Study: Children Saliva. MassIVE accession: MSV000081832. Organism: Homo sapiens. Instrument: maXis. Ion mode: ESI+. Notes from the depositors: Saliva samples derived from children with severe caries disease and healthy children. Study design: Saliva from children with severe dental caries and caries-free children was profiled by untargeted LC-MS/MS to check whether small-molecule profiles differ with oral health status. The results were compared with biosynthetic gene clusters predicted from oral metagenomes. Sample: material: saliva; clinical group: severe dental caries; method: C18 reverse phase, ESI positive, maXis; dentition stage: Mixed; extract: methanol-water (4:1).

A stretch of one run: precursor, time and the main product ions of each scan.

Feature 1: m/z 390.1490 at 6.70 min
mz:
99.0782; 159.0222; 162.9250; 178.9375; 180.9328; 181.9354; 182.9335; 193.0658; 200.9425; 221.9650; 222.9600; 229.8360; 234.1593; 235.0093; 239.1127; 271.0019; 283.1468; 299.0581; 302.2185; 331.1707; 347.1273; 349.1190; 349.1934; 350.1216; 351.1173; 351.1811; 367.1299; 369.1254
abundance:
15; 13; 25; 15; 97; 22; 27; 11; 13; 16; 14; 13; 14; 13; 19; 12; 30; 14; 15; 16; 14; 100; 13; 11; 23; 12; 50; 15

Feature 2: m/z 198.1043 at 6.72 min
mz:
111.9642; 113.9691; 125.0043; 128.9476; 141.1293; 148.9975; 155.9699; 156.9624; 158.9525; 173.1028; 173.9837; 178.0601; 185.9836; 187.9843; 194.9695
abundance:
23; 23; 14; 6; 8; 12; 12; 11; 9; 11; 7; 11; 100; 18; 12

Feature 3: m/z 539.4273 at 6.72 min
mz:
121.1013; 159.9664; 193.8368; 204.0490; 264.9847; 269.1866; 277.2857; 281.2071; 282.2117; 325.1411; 343.1564; 349.9633; 372.1899; 387.2255; 405.1921; 431.1858; 458.0976; 477.1932; 480.3704; 490.2123; 492.1535; 498.4878; 503.2601; 508.7821; 510.0007; 519.2449; 523.5305; 537.2983
abundance:
17; 18; 20; 19; 14; 14; 14; 100; 38; 12; 10; 11; 12; 12; 13; 10; 10; 12; 11; 20; 11; 14; 14; 11; 10; 13; 13; 9

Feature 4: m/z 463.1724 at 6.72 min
mz:
108.0506; 138.0982; 152.9315; 179.0034; 204.0579; 265.0253; 267.0788; 323.0390; 339.1872; 372.0634; 377.0765; 379.0996; 379.1308; 381.1144; 395.0970; 396.7681; 399.1275; 399.4555; 417.1454; 421.1260; 421.2078; 427.1540; 434.3087; 435.1581; 440.1567; 441.1604; 458.1599; 460.1546
abundance:
17; 21; 19; 16; 18; 21; 19; 17; 17; 21; 16; 26; 23; 38; 20; 21; 49; 22; 25; 32; 17; 19; 17; 31; 100; 81; 23; 42

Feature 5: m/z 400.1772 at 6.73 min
mz:
98.9607; 144.9724; 156.9839; 184.0717; 189.9516; 190.9634; 203.9736; 224.8406; 241.1278; 254.0461; 264.2691; 277.1449; 311.2922; 313.9936; 318.7674; 325.9954; 326.9385; 338.2082; 343.1981; 351.1671; 357.0052; 359.2409; 371.6848; 376.1468; 381.1127; 382.3817; 392.3412; 400.1765
abundance:
32; 38; 31; 100; 41; 80; 43; 48; 34; 34; 75; 42; 40; 40; 38; 39; 36; 42; 41; 35; 32; 35; 45; 41; 31; 32; 65; 43

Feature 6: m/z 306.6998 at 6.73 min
mz:
137.0383; 166.0876; 172.9610; 174.9492; 219.0023; 231.0146; 234.9781; 239.1070; 240.0240; 253.8818; 259.8893; 264.0672; 274.8540; 276.0458; 278.0692; 280.0716; 282.8423; 285.0058; 287.2425; 289.2047; 289.2693; 290.2711; 291.2691; 300.8728; 304.3740
abundance:
75; 98; 85; 91; 48; 24; 13; 46; 61; 70; 58; 58; 47; 45; 64; 51; 74; 64; 100; 92; 31; 48; 67; 30; 37

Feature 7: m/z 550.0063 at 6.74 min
mz:
113.9648; 115.9596; 167.0573; 177.0837; 177.1137; 228.1333; 229.1059; 236.9650; 239.9574; 299.9260; 329.9777; 340.8307; 353.7748; 359.2000; 407.3583; 441.2834; 442.2190; 442.4713; 460.7222; 470.9908; 509.0526; 512.7512; 518.4905; 526.9909; 527.4898; 527.9932; 538.4894; 539.4944
abundance:
13; 33; 12; 11; 13; 13; 14; 13; 12; 10; 12; 13; 11; 11; 11; 11; 11; 12; 13; 24; 10; 11; 13; 100; 46; 22; 18; 16

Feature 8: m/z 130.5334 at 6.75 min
mz:
88.9079; 100.0169; 111.0206; 113.9629; 119.9576; 122.0233; 124.9652
abundance:
33; 44; 82; 100; 41; 52; 35

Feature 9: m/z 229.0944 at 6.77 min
mz:
105.9380; 111.9787; 145.9293; 157.9940; 163.9387; 169.9759; 172.9582; 175.9444; 177.9414; 186.9550; 186.9814; 205.9820; 219.1412
abundance:
52; 63; 95; 68; 44; 54; 33; 67; 100; 91; 33; 33; 38

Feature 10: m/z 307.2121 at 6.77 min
mz:
109.1006; 121.0132; 137.0138; 153.0008; 159.9710; 171.0200; 172.8660; 192.9630; 205.1073; 211.0559; 212.0336; 216.9947; 217.1747; 223.1159; 224.1232; 228.8746; 246.8708; 259.2546; 265.0679; 267.1635; 283.9880; 284.0349; 285.0479; 289.1776; 289.2037; 303.9872; 305.2470; 307.2151
abundance:
9; 28; 7; 17; 11; 16; 10; 7; 20; 11; 8; 13; 10; 10; 10; 10; 8; 12; 9; 10; 10; 13; 10; 8; 36; 7; 20; 100

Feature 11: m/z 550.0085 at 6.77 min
mz:
115.9589; 207.0651; 219.1750; 227.9162; 229.0062; 234.9612; 235.0370; 248.9216; 274.9279; 299.2004; 338.7357; 341.2328; 345.2112; 376.8044; 417.2896; 419.2273; 450.9412; 452.9414; 480.4538; 489.8901; 497.9020; 504.9606; 505.0027; 526.9874; 527.4815; 528.5139; 538.4866; 540.5165
abundance:
16; 19; 16; 18; 16; 22; 19; 27; 19; 16; 21; 17; 19; 16; 18; 19; 17; 21; 17; 19; 18; 17; 25; 100; 24; 26; 62; 21

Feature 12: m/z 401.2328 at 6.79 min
mz:
115.9611; 152.9611; 225.0334; 245.0199; 260.9980; 264.2682; 265.2672; 267.0030; 276.2120; 286.8733; 294.0200; 298.9771; 310.2216; 311.2980; 313.1731; 315.7289; 316.1566; 341.2254; 342.1734; 358.2411; 359.8356; 369.0890; 372.2149; 386.1233; 386.2724; 399.2298; 399.3094; 401.2333
abundance:
3; 2; 3; 4; 3; 8; 3; 2; 4; 4; 3; 4; 3; 8; 2; 2; 4; 2; 4; 2; 2; 4; 2; 2; 3; 3; 5; 100

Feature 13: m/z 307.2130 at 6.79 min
mz:
102.9825; 121.0191; 131.9316; 136.9871; 171.0128; 172.9576; 182.9662; 190.8696; 193.9650; 221.1039; 223.1171; 224.8722; 230.0204; 235.1675; 243.8987; 251.1717; 283.9689; 289.2708; 291.1496; 291.2630; 305.1527; 305.2616; 307.2101
abundance:
21; 23; 12; 23; 22; 14; 24; 23; 13; 40; 16; 25; 20; 22; 31; 28; 32; 20; 20; 26; 19; 24; 100

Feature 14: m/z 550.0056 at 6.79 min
mz:
91.0559; 95.0186; 116.9595; 171.0119; 173.0784; 191.1098; 201.0118; 230.9465; 231.0085; 232.9331; 241.8659; 271.8648; 275.9316; 295.0602; 304.9091; 319.9302; 335.1680; 341.0372; 393.1378; 458.2542; 474.7587; 477.2081; 513.4240; 526.9927; 527.4907; 538.4963; 539.0079; 540.4396
abundance:
17; 15; 17; 20; 17; 16; 15; 20; 17; 17; 16; 15; 15; 21; 17; 15; 18; 15; 15; 19; 19; 16; 16; 100; 35; 80; 16; 18

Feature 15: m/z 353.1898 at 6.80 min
mz:
85.0984; 109.1030; 112.1174; 169.1981; 185.0804; 192.9936; 213.1279; 216.0369; 249.1008; 253.9570; 283.1696; 287.1396; 288.0483; 295.2799; 303.0728; 308.8457; 310.1351; 313.2858; 331.3035; 332.3024; 333.2920; 335.1476; 335.3046; 337.2059; 337.2794; 342.1776; 351.1886; 353.1880
abundance:
12; 15; 10; 11; 15; 12; 11; 8; 8; 11; 7; 8; 9; 8; 7; 10; 11; 17; 33; 16; 13; 11; 14; 4; 12; 8; 9; 100

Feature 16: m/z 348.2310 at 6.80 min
mz:
91.0532; 119.0842; 120.0868; 121.1085; 171.0872; 174.9573; 186.0033; 202.9289; 207.1010; 210.9684; 217.8556; 228.9675; 233.0941; 240.0437; 285.2318; 300.8894; 307.0351; 307.8127; 330.8765; 348.2348
abundance:
21; 100; 30; 26; 18; 20; 23; 28; 13; 24; 17; 21; 26; 18; 18; 18; 16; 4; 18; 17

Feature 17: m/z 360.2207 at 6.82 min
mz:
104.0288; 147.1131; 151.9323; 174.0215; 192.0275; 192.2408; 209.8356; 227.2049; 254.0061; 275.8309; 283.1408; 294.8142; 294.8663; 301.0774; 311.1718; 316.8561; 318.1304; 334.1965; 335.3051; 338.1954
abundance:
20; 16; 22; 100; 32; 8; 4; 12; 24; 20; 15; 21; 19; 19; 18; 27; 16; 10; 4; 19

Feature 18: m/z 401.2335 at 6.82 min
mz:
85.1030; 133.1014; 175.1487; 184.0672; 185.0875; 199.0093; 203.0806; 213.8527; 223.0738; 224.8613; 225.1030; 255.1514; 264.2660; 281.2240; 285.6953; 296.2523; 301.2598; 311.2924; 316.9396; 323.7846; 325.9275; 380.1230; 380.7781; 388.7240; 392.8299; 399.2206; 399.3065; 401.2318
abundance:
10; 12; 10; 9; 11; 9; 9; 13; 7; 9; 10; 7; 13; 8; 9; 11; 9; 14; 9; 11; 8; 8; 7; 7; 8; 33; 24; 100

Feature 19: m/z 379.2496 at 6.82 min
mz:
119.0158; 133.9703; 160.9688; 175.0410; 184.0709; 186.1932; 187.0273; 191.0393; 192.0386; 193.0347; 194.0582; 219.0750; 221.2224; 233.1504; 259.0705; 265.2555; 292.1885; 295.1293; 307.1918; 313.1434; 338.0677; 349.2466; 350.1954; 352.1899; 356.1787; 357.2077; 362.2516; 379.2506
abundance:
74; 51; 43; 96; 40; 41; 50; 60; 47; 56; 47; 54; 46; 46; 51; 40; 45; 46; 68; 48; 49; 46; 50; 91; 62; 43; 100; 65

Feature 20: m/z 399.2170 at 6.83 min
mz:
95.0908; 115.9596; 143.0101; 169.1911; 181.0918; 184.0766; 189.9537; 198.0716; 215.1354; 229.9242; 245.2234; 261.8917; 287.1377; 288.1300; 296.2978; 303.9594; 312.1652; 313.1852; 315.8488; 320.8180; 321.9476; 329.1709; 356.0757; 359.1823; 376.9987; 380.2545; 392.3430; 399.2164
abundance:
4; 4; 4; 3; 3; 2; 2; 2; 2; 3; 2; 3; 2; 2; 2; 3; 2; 3; 2; 2; 2; 3; 2; 2; 6; 2; 2; 100

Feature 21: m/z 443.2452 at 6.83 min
mz:
124.1255; 127.1102; 149.1315; 175.0710; 182.9800; 200.9580; 231.0714; 232.1287; 240.2106; 250.9481; 255.1691; 256.0049; 263.1272; 289.0260; 332.1736; 365.2488; 385.2006; 386.2188; 387.1979; 397.2492; 401.7516; 408.3564; 409.3333; 410.2916; 420.0588; 423.3097; 427.1689; 443.2401
abundance:
10; 12; 11; 8; 10; 8; 7; 7; 7; 9; 8; 8; 7; 8; 7; 7; 24; 8; 8; 11; 8; 8; 8; 14; 9; 8; 8; 100

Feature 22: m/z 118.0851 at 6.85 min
mz:
95.0148; 99.9658; 108.0138; 114.9627; 118.0849
abundance:
5; 11; 14; 7; 100

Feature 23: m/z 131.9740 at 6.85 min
mz:
90.9027; 92.0083; 111.0155; 112.0190; 113.9591; 125.9759; 128.9668
abundance:
85; 73; 17; 73; 100; 12; 54

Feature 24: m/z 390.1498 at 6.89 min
mz:
91.0556; 134.9293; 143.0361; 146.0470; 152.9355; 167.0335; 167.1727; 177.0840; 179.0094; 180.9126; 180.9354; 181.9363; 182.9299; 184.0483; 198.9465; 200.9442; 207.0990; 237.1085; 307.1917; 349.1243; 350.1254; 350.1744; 358.2490; 359.1984; 367.1315; 367.1512; 369.1316; 390.1478
abundance:
14; 32; 14; 12; 21; 12; 10; 11; 11; 16; 68; 16; 39; 11; 100; 20; 14; 11; 10; 38; 10; 15; 15; 10; 25; 22; 11; 16

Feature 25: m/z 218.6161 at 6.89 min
mz:
85.1010; 96.9604; 97.9689; 111.9693; 112.9649; 113.9633; 114.9667; 115.9624; 116.9647; 128.9616; 131.9743; 137.9209; 151.9379; 157.9900; 158.9948; 167.9738; 176.9244; 176.9552; 183.9879; 184.9870; 185.9826; 186.9808; 187.9867; 188.1249; 195.1670; 195.9639; 203.9930; 206.0298
abundance:
7; 6; 7; 7; 5; 59; 4; 16; 6; 12; 15; 6; 5; 20; 5; 27; 6; 5; 17; 9; 100; 5; 23; 4; 5; 7; 20; 8

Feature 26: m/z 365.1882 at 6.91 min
mz:
165.0363; 177.0199; 178.0225; 199.0011; 207.0796; 233.0987; 277.0822; 279.0979; 281.1183; 283.1369; 284.1381; 295.1170; 299.1305; 301.1461; 302.1456; 303.1569; 319.1578; 320.1640; 322.1663; 324.1674; 337.1673; 339.1712; 340.1793; 342.1729; 343.1738; 344.1728; 363.1783; 365.1868
abundance:
9; 7; 7; 9; 6; 6; 6; 7; 21; 54; 16; 6; 18; 75; 26; 8; 67; 12; 6; 43; 6; 6; 7; 100; 12; 10; 7; 15

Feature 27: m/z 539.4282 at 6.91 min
mz:
162.9473; 179.1890; 207.0836; 228.1587; 255.0968; 261.0405; 267.1626; 279.1249; 281.2117; 285.1717; 294.1870; 303.0625; 314.1973; 326.2003; 335.2099; 357.1816; 405.0415; 433.0230; 447.1923; 477.8433; 491.3233; 496.4287; 497.0471; 497.2065; 510.0033; 523.4091; 537.3499; 537.4003
abundance:
25; 23; 28; 23; 22; 25; 27; 17; 100; 51; 29; 22; 20; 19; 18; 19; 19; 19; 18; 18; 21; 19; 22; 18; 19; 19; 20; 23

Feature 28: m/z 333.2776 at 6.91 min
mz:
138.0094; 142.0298; 149.0236; 165.0907; 174.0004; 195.1052; 203.0224; 240.2867; 245.0423; 245.1884; 246.0328; 254.8569; 267.8769; 269.2806; 290.8730; 291.0599; 292.2302; 293.0736; 294.3486; 296.3332; 306.2298; 316.8089; 331.1828; 333.2783
abundance:
18; 8; 33; 23; 15; 20; 15; 16; 17; 19; 13; 5; 19; 15; 25; 20; 23; 18; 14; 25; 20; 15; 14; 100

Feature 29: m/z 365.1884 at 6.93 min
mz:
85.1052; 128.9951; 171.0741; 184.9868; 186.1100; 199.0272; 257.0664; 263.0939; 279.1064; 281.1324; 283.1332; 284.1402; 299.1447; 301.1472; 302.1486; 303.1494; 305.2372; 312.1352; 319.1564; 320.1558; 321.1538; 324.1634; 337.1686; 342.1737; 343.1744; 344.1810; 347.3072; 365.1845
abundance:
11; 8; 9; 9; 10; 14; 9; 14; 12; 28; 67; 11; 9; 100; 16; 19; 8; 8; 94; 18; 19; 53; 20; 82; 14; 17; 14; 18

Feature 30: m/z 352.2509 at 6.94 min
mz:
77.0057; 85.0978; 117.0711; 123.1139; 149.0260; 152.1077; 156.1354; 162.9688; 167.0407; 167.9036; 170.1957; 174.9575; 198.8541; 205.0032; 238.0071; 291.0731; 304.2693; 310.3560; 313.2933; 330.1338; 331.2712; 331.3039; 332.2087; 332.3830; 335.0152; 335.2257; 335.2888; 336.3452
abundance:
31; 27; 27; 8; 93; 35; 22; 24; 60; 9; 32; 26; 18; 21; 26; 25; 14; 35; 22; 24; 25; 71; 12; 23; 23; 100; 20; 8

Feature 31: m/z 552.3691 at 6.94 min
mz:
115.9589; 152.0847; 159.1206; 169.0967; 178.9384; 226.0633; 229.0517; 241.9689; 247.9449; 251.1795; 254.9759; 271.0984; 274.1880; 319.1547; 342.1656; 348.3061; 348.9825; 414.6968; 416.9782; 431.9448; 506.3849; 526.9968; 527.2122; 527.4996; 528.0063; 529.3412; 529.6295; 538.4940
abundance:
41; 26; 25; 23; 25; 21; 23; 26; 22; 21; 23; 22; 27; 41; 21; 26; 24; 28; 26; 20; 22; 100; 24; 60; 26; 22; 24; 34

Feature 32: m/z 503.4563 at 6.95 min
mz:
117.0089; 123.1153; 229.2050; 244.1823; 263.1975; 265.0952; 267.8776; 279.1063; 303.3122; 308.2113; 308.2568; 364.3177; 415.0776; 426.8075; 430.3688; 431.3893; 432.3598; 437.2920; 455.2789; 456.0649; 456.2089; 460.4676; 478.3289; 479.2667; 488.1016; 501.4334; 501.4899; 503.4578
abundance:
6; 15; 4; 4; 4; 4; 3; 5; 4; 4; 4; 4; 5; 4; 28; 5; 3; 4; 4; 4; 7; 5; 4; 4; 3; 5; 4; 100

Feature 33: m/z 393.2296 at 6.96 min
mz:
102.9864; 113.9597; 121.0094; 124.9996; 135.0114; 136.0193; 137.0073; 177.0956; 183.0379; 184.0730; 193.0235; 207.0318; 207.0999; 208.0991; 225.0408; 264.2722; 303.7885; 305.2452; 317.2032; 333.0399; 335.1876; 353.1888; 360.2237; 362.2091; 368.7055; 371.7608; 385.3367; 393.2271
abundance:
40; 16; 15; 16; 42; 13; 11; 17; 12; 14; 34; 100; 21; 13; 24; 16; 15; 15; 18; 11; 14; 12; 12; 11; 13; 13; 23; 11

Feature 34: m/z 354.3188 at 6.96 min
mz:
77.0083; 98.1084; 99.0635; 100.0690; 101.0411; 102.0421; 103.0535; 108.0852; 123.1133; 149.0246; 174.9528; 184.1705; 187.1052; 209.0796; 220.9965; 238.1058; 253.0542; 295.2486; 295.2817; 312.0738; 313.2939; 314.0123; 331.3006; 335.2968; 336.3050; 340.4014; 349.3365; 352.3343
abundance:
21; 20; 28; 28; 20; 23; 16; 16; 19; 37; 23; 24; 22; 26; 32; 16; 26; 20; 37; 17; 65; 16; 100; 46; 24; 28; 20; 20

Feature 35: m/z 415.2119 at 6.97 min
mz:
120.9958; 127.1123; 134.0712; 141.9910; 169.1972; 184.0708; 205.9011; 206.1983; 220.8649; 245.0674; 247.2234; 257.2134; 264.2656; 265.2641; 266.9122; 267.2657; 327.2795; 333.2764; 339.1599; 357.1656; 367.3451; 375.8952; 376.1796; 387.2011; 391.1691; 405.3466; 413.3311; 415.2107
abundance:
10; 14; 13; 14; 9; 24; 11; 10; 12; 8; 11; 11; 16; 8; 9; 8; 8; 13; 9; 11; 8; 9; 9; 11; 13; 12; 13; 100

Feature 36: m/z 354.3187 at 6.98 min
mz:
77.0066; 101.0258; 113.0769; 116.9684; 131.0978; 135.1215; 147.0868; 155.1825; 183.1722; 191.1806; 203.1796; 213.9179; 229.1852; 291.2637; 295.1877; 298.1601; 308.0831; 308.8999; 313.2966; 320.2990; 329.1328; 331.3012; 332.3045; 335.2167; 336.3234; 337.2694; 352.3455; 354.3226
abundance:
30; 47; 97; 33; 35; 32; 28; 26; 22; 37; 26; 33; 21; 25; 18; 39; 24; 19; 39; 27; 26; 85; 65; 34; 23; 18; 26; 100

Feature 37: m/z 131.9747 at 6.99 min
mz:
90.9056; 91.9066; 109.9515; 111.0193; 112.0176; 113.9712; 114.9539; 115.9609; 116.9681; 126.9646; 131.9725
abundance:
32; 16; 14; 100; 69; 41; 14; 32; 19; 19; 38

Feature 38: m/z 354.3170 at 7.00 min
mz:
96.0257; 109.1012; 114.0806; 166.0955; 177.1231; 185.1682; 189.1616; 193.0817; 207.1325; 212.1787; 225.2211; 244.8944; 265.9783; 270.8939; 281.2243; 289.1016; 294.1942; 310.1495; 313.2890; 331.2288; 331.3043; 333.2980; 334.1227; 338.1974; 341.2014; 349.3191; 351.8702; 354.3197
abundance:
10; 10; 12; 7; 6; 8; 11; 7; 10; 9; 9; 11; 6; 7; 12; 7; 9; 7; 16; 9; 48; 7; 9; 9; 11; 6; 7; 100

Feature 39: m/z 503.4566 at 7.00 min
mz:
172.0121; 190.1228; 191.0092; 197.9162; 199.0587; 202.9526; 215.1801; 222.8027; 296.9412; 303.9257; 319.9310; 362.0714; 379.1607; 380.1659; 395.2836; 401.4843; 416.7258; 427.0999; 430.3713; 431.3694; 433.2100; 439.9134; 465.6507; 469.3677; 482.7472; 494.6997; 501.3741; 503.4561
abundance:
7; 6; 12; 8; 7; 5; 9; 7; 8; 5; 7; 8; 5; 7; 5; 7; 6; 6; 10; 6; 9; 5; 8; 8; 6; 6; 24; 100

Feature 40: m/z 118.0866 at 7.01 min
mz:
77.0053; 118.0860
abundance:
7; 100

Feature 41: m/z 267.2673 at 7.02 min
mz:
81.0681; 83.0836; 95.0833; 97.1033; 98.1033; 99.0752; 111.1168; 123.1310; 138.1752; 159.1206; 172.1155; 175.1472; 179.1742; 185.1942; 199.0811; 206.1847; 209.1044; 210.8740; 243.8990; 244.9644; 245.0495; 249.1179; 249.2445; 250.2595; 264.9706; 265.1916; 267.2656
abundance:
22; 66; 47; 42; 7; 24; 20; 14; 20; 16; 14; 12; 20; 18; 19; 18; 22; 23; 27; 17; 54; 5; 34; 24; 18; 15; 100

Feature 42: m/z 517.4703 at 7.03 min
mz:
123.1156; 124.0964; 157.9836; 164.0738; 179.1406; 256.8855; 275.2412; 286.1011; 339.0689; 350.3009; 352.7984; 361.3219; 376.3224; 378.3269; 393.0829; 411.0193; 414.1411; 429.8445; 442.3645; 444.3814; 449.1626; 454.1662; 455.1732; 502.0938; 514.3822; 515.3150; 515.4522; 517.4687
abundance:
19; 5; 5; 5; 5; 5; 4; 6; 5; 5; 6; 5; 5; 5; 5; 5; 4; 4; 13; 7; 5; 6; 4; 6; 7; 7; 50; 100

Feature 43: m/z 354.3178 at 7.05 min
mz:
83.0840; 97.1052; 117.0736; 135.0856; 143.0773; 147.0799; 151.1463; 183.2137; 186.9806; 197.1558; 227.1291; 245.2325; 264.2658; 284.8958; 295.0266; 312.0896; 313.2916; 325.2408; 328.1857; 330.2253; 331.3037; 331.9216; 332.3081; 335.2935; 339.2353; 343.2471; 349.3034; 354.3153
abundance:
14; 12; 14; 15; 15; 11; 13; 15; 9; 12; 14; 11; 10; 11; 14; 14; 44; 11; 13; 12; 73; 12; 50; 23; 14; 13; 12; 100

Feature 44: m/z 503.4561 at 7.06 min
mz:
111.0808; 120.0421; 123.1188; 123.1414; 124.1305; 125.0938; 145.1183; 171.0101; 199.0311; 212.9437; 252.9734; 254.9246; 263.2299; 295.1373; 297.1229; 330.2055; 385.2638; 402.3683; 421.0892; 430.3596; 440.1675; 443.2302; 455.1463; 458.8288; 465.0719; 470.0058; 501.4375; 503.4621
abundance:
13; 9; 17; 15; 9; 10; 10; 10; 9; 11; 9; 10; 10; 10; 12; 12; 12; 11; 9; 31; 16; 12; 10; 12; 10; 10; 11; 100

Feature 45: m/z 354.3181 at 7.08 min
mz:
99.0609; 100.0700; 114.1329; 125.0924; 175.1449; 189.1681; 191.1476; 198.1649; 199.1644; 239.8422; 241.2538; 243.1136; 268.8798; 281.2291; 299.1234; 308.9143; 313.1729; 313.2950; 314.2997; 328.1900; 329.1569; 329.2874; 331.3026; 332.3011; 338.3494; 338.4207; 349.2608; 354.3184
abundance:
15; 17; 17; 10; 19; 19; 13; 6; 13; 14; 12; 18; 13; 12; 11; 14; 14; 42; 13; 13; 12; 15; 100; 33; 18; 19; 17; 71

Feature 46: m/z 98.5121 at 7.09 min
mz:
77.9991; 82.9960; 87.0029; 96.0099; 97.0066
abundance:
100; 53; 100; 43; 45

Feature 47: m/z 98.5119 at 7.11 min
mz:
87.0047; 88.0035; 90.9483; 95.9514
abundance:
100; 40; 47; 51

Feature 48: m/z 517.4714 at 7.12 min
mz:
123.1171; 228.8748; 263.0567; 265.0259; 301.2861; 328.2679; 331.3616; 341.1200; 351.9558; 372.4391; 376.2954; 378.3332; 392.0484; 395.1964; 415.2913; 431.1546; 441.3240; 442.2938; 442.3582; 443.3737; 444.3899; 445.3889; 453.0677; 465.0118; 501.2484; 515.4547; 515.5084; 517.4703
abundance:
21; 8; 5; 8; 6; 5; 6; 5; 5; 7; 6; 8; 6; 5; 5; 7; 7; 5; 5; 7; 30; 6; 5; 6; 6; 69; 9; 100

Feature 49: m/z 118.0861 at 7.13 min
mz:
115.9640; 118.0862
abundance:
5; 100

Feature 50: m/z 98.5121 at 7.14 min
mz:
87.0037; 87.0631; 88.0043; 90.0081; 90.9489
abundance:
100; 7; 57; 67; 23

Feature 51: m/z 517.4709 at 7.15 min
mz:
123.1162; 137.1265; 139.1035; 166.0838; 187.1453; 190.0165; 205.1905; 239.1221; 267.1020; 280.0851; 307.1071; 315.1678; 320.3072; 370.7724; 373.7265; 376.2145; 378.3328; 433.7825; 443.3815; 444.3823; 453.0577; 481.1930; 481.2711; 497.3486; 500.3269; 515.3989; 515.4581; 517.4722
abundance:
27; 5; 6; 4; 5; 5; 4; 4; 7; 4; 6; 4; 7; 4; 5; 4; 12; 4; 4; 12; 4; 4; 5; 6; 6; 5; 31; 100
